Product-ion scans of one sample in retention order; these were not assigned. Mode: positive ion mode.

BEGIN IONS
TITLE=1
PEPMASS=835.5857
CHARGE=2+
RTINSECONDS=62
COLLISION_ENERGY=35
173.4610 100
177.1125 11
281.3745 7
328.0318 9
403.3728 8
465.0645 8
481.0349 8
494.1409 8
584.9761 9
660.0930 8
850.0950 10
889.8259 8
END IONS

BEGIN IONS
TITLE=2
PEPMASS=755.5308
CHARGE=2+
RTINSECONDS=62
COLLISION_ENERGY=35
133.0858 23
137.2569 5
139.7418 5
149.5442 5
153.9759 5
154.1939 5
154.8891 5
159.6478 5
160.7140 5
173.4599 100
177.1121 11
179.9148 5
195.2289 6
211.5584 6
216.1634 6
269.7215 6
361.5489 6
554.4181 6
593.7595 7
745.9187 7
882.5759 6
909.5854 6
1033.8059 6
1384.1881 6
1511.0673 6
END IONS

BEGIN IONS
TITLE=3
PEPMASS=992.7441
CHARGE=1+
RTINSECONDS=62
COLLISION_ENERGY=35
113.1268 21
123.9194 17
133.0857 100
134.0894 27
177.1125 64
290.1174 25
341.3421 23
595.0497 29
766.5093 23
976.7258 46
977.9709 30
END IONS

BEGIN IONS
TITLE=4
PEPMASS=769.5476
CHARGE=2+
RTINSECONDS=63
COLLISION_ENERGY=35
131.0702 9
133.0858 100
173.4570 41
173.4660 9
175.0966 8
177.1121 55
199.1254 9
221.1382 19
229.6512 6
239.1495 7
251.6648 7
265.1650 6
279.1434 5
283.1750 8
309.1903 8
318.0031 5
327.2018 6
341.3426 12
342.3448 8
353.2178 12
363.5680 5
385.3680 11
434.5450 6
470.4610 6
485.2971 7
596.7032 5
769.5463 15
872.5459 8
916.5688 8
1004.6182 12
1048.6364 8
1169.8552 7
1213.8776 10
1340.8457 6
1345.9615 9
1536.8756 6
END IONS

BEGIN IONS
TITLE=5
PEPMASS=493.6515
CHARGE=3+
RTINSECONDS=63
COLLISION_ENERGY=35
133.0858 100
136.7829 11
147.3365 12
147.3456 19
147.3559 41
147.3653 21
147.3750 18
147.3858 12
160.3578 11
173.4623 82
177.1121 47
185.4001 12
189.3824 12
199.1259 18
203.1770 14
210.2457 11
221.1384 29
304.8254 13
340.5105 14
403.3528 13
471.5460 13
660.5684 16
910.1003 15
1065.0580 14
1298.3402 14
END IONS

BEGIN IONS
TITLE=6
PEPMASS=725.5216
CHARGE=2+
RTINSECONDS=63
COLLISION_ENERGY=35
131.0704 5
133.0859 100
134.0893 7
172.7958 4
173.4589 55
175.0967 6
177.1121 49
186.8438 5
199.1254 6
199.6277 5
207.6395 8
208.8813 5
221.1281 5
221.1386 28
231.8454 5
239.1508 6
243.1520 7
295.7562 5
297.3151 6
307.2135 5
307.6879 5
309.1908 10
336.9010 6
341.3416 17
353.2182 7
381.8126 6
385.3690 10
450.1676 5
554.0421 5
627.1376 6
725.5191 14
960.5971 9
1037.7793 8
1048.6605 7
1080.7991 9
1232.8029 9
END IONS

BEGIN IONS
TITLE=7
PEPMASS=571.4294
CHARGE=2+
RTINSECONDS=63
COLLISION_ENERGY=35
107.4332 5
110.7504 5
115.5176 5
117.0910 8
121.9503 6
124.9934 5
133.0858 100
134.0895 10
140.5469 5
161.9315 6
172.3040 8
173.4540 31
173.4631 65
175.0962 6
177.1122 51
180.4906 7
199.1253 15
207.2983 7
221.1385 23
229.6521 8
243.1515 12
265.1649 13
283.1768 10
320.2911 9
371.2285 12
372.2319 8
385.3679 9
397.2440 9
428.2611 15
547.3351 11
554.4327 13
735.3743 8
END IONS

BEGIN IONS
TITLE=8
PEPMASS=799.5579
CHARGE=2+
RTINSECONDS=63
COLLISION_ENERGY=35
133.0858 100
154.1507 5
168.5703 6
173.4570 54
173.4661 8
174.1990 5
176.9035 6
177.1121 48
199.1251 10
220.6453 6
221.1381 24
229.6509 7
265.1649 12
267.0504 6
283.1745 7
309.1914 6
313.3103 18
357.1768 9
357.3374 11
579.2501 7
754.6004 7
791.0424 9
799.5566 18
802.2673 6
1048.6344 10
1096.8109 7
1180.7202 9
1185.8481 8
1248.3964 8
1273.8944 15
1361.9480 13
END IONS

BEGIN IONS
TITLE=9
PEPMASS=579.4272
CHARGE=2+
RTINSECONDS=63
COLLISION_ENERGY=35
108.1431 5
111.0373 6
111.0726 7
114.1457 5
128.4307 7
129.1241 7
133.0858 100
137.1128 7
138.2174 6
139.3141 6
141.0575 7
144.9696 7
154.1223 7
156.7485 7
167.8600 8
173.4589 96
175.0960 9
177.1119 45
199.1259 10
221.1384 26
230.3902 10
253.6927 9
283.1747 14
313.3109 13
316.4791 9
342.1806 10
357.3381 8
397.2429 10
480.1245 9
693.9206 11
784.7721 9
786.6017 10
803.3149 10
END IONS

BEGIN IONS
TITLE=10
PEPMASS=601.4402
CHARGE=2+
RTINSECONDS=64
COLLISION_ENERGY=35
117.0910 21
133.0858 89
138.7348 8
141.9019 7
163.6769 9
172.8210 9
173.4544 64
173.4639 100
177.1122 36
178.1156 10
199.1257 12
221.1387 27
255.4066 10
265.1653 9
313.3095 14
390.7608 10
487.1285 10
699.9461 11
768.4620 12
965.7179 13
993.8541 11
1146.4242 13
END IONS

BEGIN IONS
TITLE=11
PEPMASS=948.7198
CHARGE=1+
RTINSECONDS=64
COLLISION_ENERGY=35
133.0858 100
139.0251 18
153.9642 29
177.1124 75
215.2207 23
233.7297 31
317.3181 27
405.2139 35
680.1273 28
774.3600 36
932.6912 45
END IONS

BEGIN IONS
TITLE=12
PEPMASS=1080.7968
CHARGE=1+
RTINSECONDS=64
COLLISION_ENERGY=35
133.0859 100
133.9021 21
177.1124 58
184.1078 27
203.1419 25
306.2212 31
328.0362 29
631.3404 33
1008.0329 34
1064.7677 48
END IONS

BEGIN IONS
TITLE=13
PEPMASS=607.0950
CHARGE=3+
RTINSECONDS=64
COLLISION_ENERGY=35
148.1074 6
161.5327 7
173.4576 100
173.4668 14
176.4310 7
176.4842 7
177.1122 15
214.4147 7
221.1387 7
235.5253 7
238.2786 7
495.4731 8
666.1726 7
1176.2007 8
1752.2488 9
END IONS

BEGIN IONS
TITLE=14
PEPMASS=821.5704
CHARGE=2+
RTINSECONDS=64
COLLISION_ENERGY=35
144.8967 10
159.0594 13
173.4560 100
173.4655 40
175.7612 13
177.1125 18
223.3405 15
307.5202 16
495.3369 16
507.8738 16
510.1336 18
930.2042 20
995.6442 19
1638.4794 20
END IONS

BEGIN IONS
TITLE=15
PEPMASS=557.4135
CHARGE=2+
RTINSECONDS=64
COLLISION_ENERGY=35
106.0419 6
107.9991 7
112.1621 7
112.4667 7
115.7260 7
133.0857 23
153.7630 8
173.4598 100
173.8355 9
177.1128 12
255.4811 10
368.3061 11
456.3021 12
461.9185 14
603.7616 12
921.6789 14
END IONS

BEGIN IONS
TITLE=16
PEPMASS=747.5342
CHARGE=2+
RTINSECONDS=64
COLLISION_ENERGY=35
131.0702 10
133.0858 100
133.5125 5
141.1540 7
142.2438 6
157.4326 5
171.0957 7
173.4614 84
175.0965 8
177.1121 62
178.1147 6
197.1940 6
198.1024 6
199.1252 11
221.1383 44
251.6654 8
265.1656 12
285.3699 8
309.1910 13
313.1137 7
341.3417 14
385.3686 14
585.2750 8
730.5405 9
739.0243 8
739.1217 9
775.5692 9
916.5715 13
1048.6410 13
1049.6519 8
1057.0499 7
1212.8823 11
END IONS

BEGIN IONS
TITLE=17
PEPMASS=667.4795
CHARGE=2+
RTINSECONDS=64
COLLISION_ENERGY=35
124.0808 4
126.9101 4
131.0701 9
133.0858 100
134.0112 4
173.4449 5
173.4546 30
173.4648 26
175.0964 9
177.1121 48
192.5908 5
199.1254 10
218.7554 5
221.1382 27
229.6525 6
239.7503 5
243.1518 7
269.2838 7
289.9554 5
309.1911 11
313.3100 13
315.1084 6
357.3371 14
427.8957 7
455.7856 5
667.4785 11
774.7248 7
784.4918 8
828.5092 8
872.5400 9
916.5623 12
1097.7935 10
END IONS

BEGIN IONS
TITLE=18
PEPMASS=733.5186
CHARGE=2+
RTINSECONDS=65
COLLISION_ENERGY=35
128.0908 6
131.0702 10
133.0858 100
134.0892 12
167.9906 7
168.7234 9
173.4622 74
177.1120 50
193.3419 8
196.1174 8
200.9877 8
221.1383 18
221.6401 10
261.9181 11
283.1757 13
663.3939 10
1049.6483 11
1108.5811 11
1229.8710 9
END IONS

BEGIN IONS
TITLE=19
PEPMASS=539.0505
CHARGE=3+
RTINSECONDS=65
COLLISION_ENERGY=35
134.0892 11
135.1552 7
135.9250 8
173.4611 100
177.1120 45
196.0320 9
199.1253 10
208.4524 9
221.1381 21
229.1901 10
243.1520 16
279.6325 11
280.6047 11
303.4992 11
313.3109 13
324.9863 10
327.2021 18
347.3654 11
356.2887 10
414.1232 12
422.3371 11
510.7094 11
565.3837 12
591.3619 15
994.5750 11
1173.6624 12
1216.1573 13
END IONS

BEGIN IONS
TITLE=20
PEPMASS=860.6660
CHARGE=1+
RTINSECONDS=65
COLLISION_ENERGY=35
133.0858 100
159.8016 16
164.9332 18
177.1120 44
229.0943 25
484.9382 20
490.7591 26
731.1793 23
754.7048 25
757.4696 27
844.6454 72
END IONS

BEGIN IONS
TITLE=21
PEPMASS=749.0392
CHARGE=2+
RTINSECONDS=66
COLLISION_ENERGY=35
132.0365 7
133.0858 20
138.3718 5
156.8150 8
163.8018 6
173.1464 6
173.4601 100
222.5452 7
234.3460 6
294.5058 8
410.3354 7
481.3972 8
868.9205 9
965.5543 8
1072.0958 8
1305.8756 11
1370.9089 8
1453.9469 12
END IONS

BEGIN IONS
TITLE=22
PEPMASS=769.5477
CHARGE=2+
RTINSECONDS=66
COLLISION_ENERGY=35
133.0858 100
134.0891 5
173.4575 40
175.0964 5
177.1120 52
199.1250 10
221.1383 25
221.6395 6
223.1536 5
229.6513 6
243.1512 8
265.1644 5
283.1754 8
309.1917 7
341.3426 10
342.3460 7
353.2178 7
385.3686 10
761.5351 16
769.5458 14
784.4928 5
872.5426 5
916.5662 10
960.5917 5
961.5992 5
1004.6158 5
1049.6428 6
1125.8287 5
1168.8384 5
1212.8641 7
1213.8866 6
1256.9026 9
1257.9121 8
1300.9244 7
1301.9342 5
1344.9740 5
END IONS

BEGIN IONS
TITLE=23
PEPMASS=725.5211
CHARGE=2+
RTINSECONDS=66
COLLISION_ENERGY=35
131.0702 9
133.0858 100
134.0891 8
143.6131 6
146.0449 6
156.1133 6
173.4543 25
173.4637 47
175.0964 12
177.1123 49
181.6870 6
199.1251 10
207.8258 7
221.1387 37
229.6516 9
257.3448 7
287.9708 7
321.8336 8
328.5793 8
341.3422 17
353.2169 10
452.4526 7
556.3377 8
673.8791 8
725.5223 17
828.5163 10
872.5372 11
916.5701 14
1004.6248 14
1049.6462 9
1081.8077 11
1169.8497 10
1212.8740 13
1213.8875 9
1257.9084 13
END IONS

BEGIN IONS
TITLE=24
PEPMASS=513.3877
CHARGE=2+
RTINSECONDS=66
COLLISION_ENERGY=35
102.0676 6
133.0858 100
134.0891 10
135.1027 5
155.0991 7
173.4547 26
173.4644 30
177.1122 51
178.1155 8
188.4700 6
192.9606 6
199.1253 18
221.1383 24
239.1490 8
265.1654 8
267.1791 6
283.1744 7
305.6235 5
313.3096 10
327.2017 30
328.2043 19
364.6832 6
384.2372 22
384.7377 10
446.8251 6
447.2785 7
489.4424 6
496.3953 21
503.3051 10
511.1588 8
547.3329 9
586.0098 7
591.3581 10
635.3854 12
652.4124 9
754.8398 6
END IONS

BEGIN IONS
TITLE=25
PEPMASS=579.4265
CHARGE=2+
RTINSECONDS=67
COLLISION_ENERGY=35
116.7174 7
117.0909 15
124.7220 7
133.0858 100
151.9257 9
153.1669 9
173.4557 58
173.4651 38
175.0961 10
177.0292 8
177.1121 55
199.1257 16
221.1384 25
224.4158 8
224.6316 9
247.6481 11
282.8244 11
283.1745 14
450.2762 14
558.8604 9
582.7812 10
689.5333 12
696.4388 16
784.4907 12
876.6638 11
920.6851 14
964.7105 19
END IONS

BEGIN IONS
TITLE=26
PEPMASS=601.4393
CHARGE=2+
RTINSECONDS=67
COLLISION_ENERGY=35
113.3945 7
117.0911 14
117.1946 10
120.3780 7
124.8443 9
132.9392 9
133.0858 100
134.0892 13
138.0928 8
147.9973 10
148.2637 11
153.8228 8
173.4547 54
173.4644 62
176.2713 11
177.1121 58
180.1166 11
199.1253 12
199.6272 11
221.1390 17
271.4061 11
309.1915 12
333.2556 12
400.5093 12
417.2597 12
477.3307 11
593.4258 15
786.5006 14
909.2748 11
1173.0538 13
END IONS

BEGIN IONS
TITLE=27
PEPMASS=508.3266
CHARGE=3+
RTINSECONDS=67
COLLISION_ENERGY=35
133.0858 100
143.3518 11
151.0962 10
151.2650 13
155.9614 10
171.0907 10
173.4558 71
173.4650 38
177.1123 53
199.1251 19
209.2740 11
221.1382 17
225.3946 12
238.4726 14
239.1499 19
243.1500 19
265.1649 17
297.4155 14
347.3792 13
463.4006 15
491.4314 99
668.2139 15
END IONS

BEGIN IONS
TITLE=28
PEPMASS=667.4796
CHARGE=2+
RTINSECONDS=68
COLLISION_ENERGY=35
122.5081 8
130.5384 9
131.0710 11
133.0858 100
134.0892 22
138.3499 9
143.2415 9
163.7194 9
173.4570 95
173.4660 20
173.7312 9
174.0632 9
177.1120 52
189.4010 10
200.1287 13
208.9002 11
221.1392 16
222.1405 13
225.3605 10
232.2119 13
263.1260 13
264.8868 11
265.1635 13
307.3724 11
313.3101 20
342.3056 13
359.8820 12
415.4677 12
508.2666 12
572.4235 11
637.5535 12
669.4173 25
775.2659 14
880.9085 16
1054.7742 18
END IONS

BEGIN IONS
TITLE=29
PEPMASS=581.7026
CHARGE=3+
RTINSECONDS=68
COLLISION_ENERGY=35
153.8573 10
173.4571 100
173.4661 17
176.3651 11
177.1122 27
199.1254 20
202.9927 11
221.1390 19
229.0222 14
265.1652 12
420.3264 12
479.7934 14
509.4310 12
524.4328 16
604.7007 12
637.8788 12
701.3926 15
808.1623 14
END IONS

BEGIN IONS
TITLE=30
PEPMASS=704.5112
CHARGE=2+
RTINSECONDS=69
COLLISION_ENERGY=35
133.0858 31
137.9092 5
173.4590 100
177.1118 11
186.0638 7
197.7287 7
206.5173 8
213.5207 8
240.8417 8
387.7171 9
415.0258 11
491.3350 8
496.0517 8
556.4662 7
706.5197 10
716.4700 10
833.4690 10
879.8691 9
955.5905 9
1097.6216 9
1113.1086 8
1217.8406 12
1332.5027 9
1365.9034 19
END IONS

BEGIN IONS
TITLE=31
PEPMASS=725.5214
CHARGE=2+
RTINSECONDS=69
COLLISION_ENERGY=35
131.0704 8
133.0859 100
134.0894 6
155.0989 5
173.4530 7
173.4625 30
177.1123 46
199.1253 12
207.6389 5
221.1385 26
243.1516 6
265.1648 9
297.3158 5
309.1911 9
341.3424 13
342.3456 6
353.2179 7
355.7931 5
385.3685 11
397.2439 6
717.0110 6
717.5093 7
725.5228 13
829.5208 5
872.5410 5
916.5695 7
943.5678 5
960.5986 4
961.5971 5
1005.6272 4
1049.6578 4
1124.8156 5
1168.8521 8
1212.8733 6
1301.9327 5
1405.9916 4
END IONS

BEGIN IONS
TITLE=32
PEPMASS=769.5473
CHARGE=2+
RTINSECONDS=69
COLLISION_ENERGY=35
131.0701 5
133.0859 100
173.4586 59
175.0966 5
177.1122 51
199.1255 12
221.1385 29
239.1486 6
283.1757 7
309.1907 10
341.3418 17
353.2179 9
355.7925 9
375.1373 5
385.3677 10
761.0333 6
761.5323 8
769.5482 16
828.5197 7
916.5709 5
939.4896 5
961.5977 6
1004.6185 6
1048.6511 6
1049.6353 10
1092.6774 6
1093.6763 6
1104.0771 6
1168.8502 8
1174.9603 5
1212.8810 6
1213.8864 6
1225.4178 5
1257.9034 10
1344.9508 8
1345.9653 6
END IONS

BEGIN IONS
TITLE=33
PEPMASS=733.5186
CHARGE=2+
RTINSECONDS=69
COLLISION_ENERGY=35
128.3325 9
133.0857 100
134.0892 20
135.6878 10
142.9315 12
147.3373 18
147.3470 17
147.3570 43
147.3672 22
147.3772 21
147.3863 10
155.2318 10
159.3720 10
173.4561 64
173.4656 28
177.1121 45
221.1384 28
304.9111 12
350.7014 11
417.7320 13
476.2167 14
652.5292 14
END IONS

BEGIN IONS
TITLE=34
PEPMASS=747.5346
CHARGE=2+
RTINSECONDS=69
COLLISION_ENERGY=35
131.0703 6
133.0859 100
134.0891 8
155.0990 5
173.4541 12
173.4634 29
175.0966 6
177.1122 44
199.1255 12
207.6387 9
221.1385 33
229.6518 10
243.1520 11
265.1645 8
283.1752 8
297.3148 6
309.1906 8
341.3420 9
353.2175 8
385.3682 10
397.2442 9
486.2435 5
730.5410 8
739.5208 6
784.4877 7
818.0460 6
916.5624 6
943.5697 6
961.6045 5
1005.6249 7
1125.8246 5
1168.8455 8
1212.8721 5
1256.8927 6
1257.8927 5
1300.9253 5
END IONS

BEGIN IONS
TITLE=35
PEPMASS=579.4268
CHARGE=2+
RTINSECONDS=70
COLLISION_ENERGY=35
117.0908 11
118.2769 5
118.4297 4
131.0702 10
133.0858 100
141.9362 4
144.8143 5
170.6039 5
171.0381 5
173.4609 60
177.1121 50
195.0107 5
199.1250 11
221.1383 31
232.2493 5
233.6919 5
233.8616 6
246.0811 5
258.0979 6
309.1909 16
313.3102 14
357.3362 7
419.3732 6
573.3450 7
591.3582 9
679.4058 12
784.4890 7
876.6609 8
1113.9866 7
END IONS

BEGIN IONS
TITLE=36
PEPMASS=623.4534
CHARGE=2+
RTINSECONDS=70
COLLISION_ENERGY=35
115.2633 5
117.0910 19
131.1840 7
133.0858 100
134.0890 12
145.8731 8
161.2679 7
162.3166 8
171.4334 7
173.4588 82
177.1123 35
184.4009 9
199.1258 8
219.8722 10
313.3104 12
342.7813 10
414.5247 9
456.0246 9
555.0160 9
635.9863 10
804.8614 10
923.2722 9
END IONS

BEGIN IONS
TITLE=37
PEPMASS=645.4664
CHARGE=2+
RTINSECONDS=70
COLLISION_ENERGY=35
116.1687 6
117.0910 14
118.9508 6
133.0858 100
147.3340 11
147.3449 14
147.3537 31
147.3634 16
147.3741 13
147.3833 10
158.2630 8
161.7563 10
173.4617 65
177.1121 46
221.1388 24
243.6539 11
332.5035 12
358.8186 9
371.6180 10
637.4543 12
777.5433 10
834.6479 11
992.7089 11
1211.7133 10
END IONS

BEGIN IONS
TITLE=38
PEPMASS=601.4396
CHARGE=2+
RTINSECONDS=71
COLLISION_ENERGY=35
117.0911 8
133.0858 67
134.0891 11
134.8165 5
144.8597 7
151.3336 6
167.9493 7
173.4611 100
177.1124 37
182.1124 6
182.7024 7
186.4531 8
188.3541 8
199.6264 9
221.1388 13
240.8850 8
470.1517 8
812.4914 11
928.9193 10
1078.2273 9
END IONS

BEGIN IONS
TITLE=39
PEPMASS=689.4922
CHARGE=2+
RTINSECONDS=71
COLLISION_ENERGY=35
124.2405 7
127.1385 7
133.0859 100
134.0892 22
157.3946 8
162.8456 9
173.4559 80
173.4653 37
177.1122 76
206.4005 11
221.1387 27
221.6399 12
222.1421 15
227.0478 10
265.1648 11
282.6923 10
292.5955 12
313.3083 11
314.3154 12
377.5494 11
491.0601 11
495.3888 10
527.6409 13
737.2016 12
END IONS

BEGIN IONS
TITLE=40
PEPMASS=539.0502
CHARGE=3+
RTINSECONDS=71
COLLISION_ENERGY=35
163.6980 12
169.5191 11
173.4541 45
173.4635 100
177.1124 28
195.5837 15
199.1255 14
221.4390 13
223.2234 13
229.6530 13
243.1516 15
317.6035 15
327.2009 27
756.3621 26
847.4711 17
928.8698 20
931.8926 18
958.0613 16
1050.6539 17
1062.3535 22
1429.7781 18
END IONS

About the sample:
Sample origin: Homo sapiens
Instrument: Obitrap ID-X Tribrid
Method: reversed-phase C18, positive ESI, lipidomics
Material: tibial bone
Decomposition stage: Fresh
Clinical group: deceased body donor
Time: 2-10 days (fresh, pre-placement)
Study: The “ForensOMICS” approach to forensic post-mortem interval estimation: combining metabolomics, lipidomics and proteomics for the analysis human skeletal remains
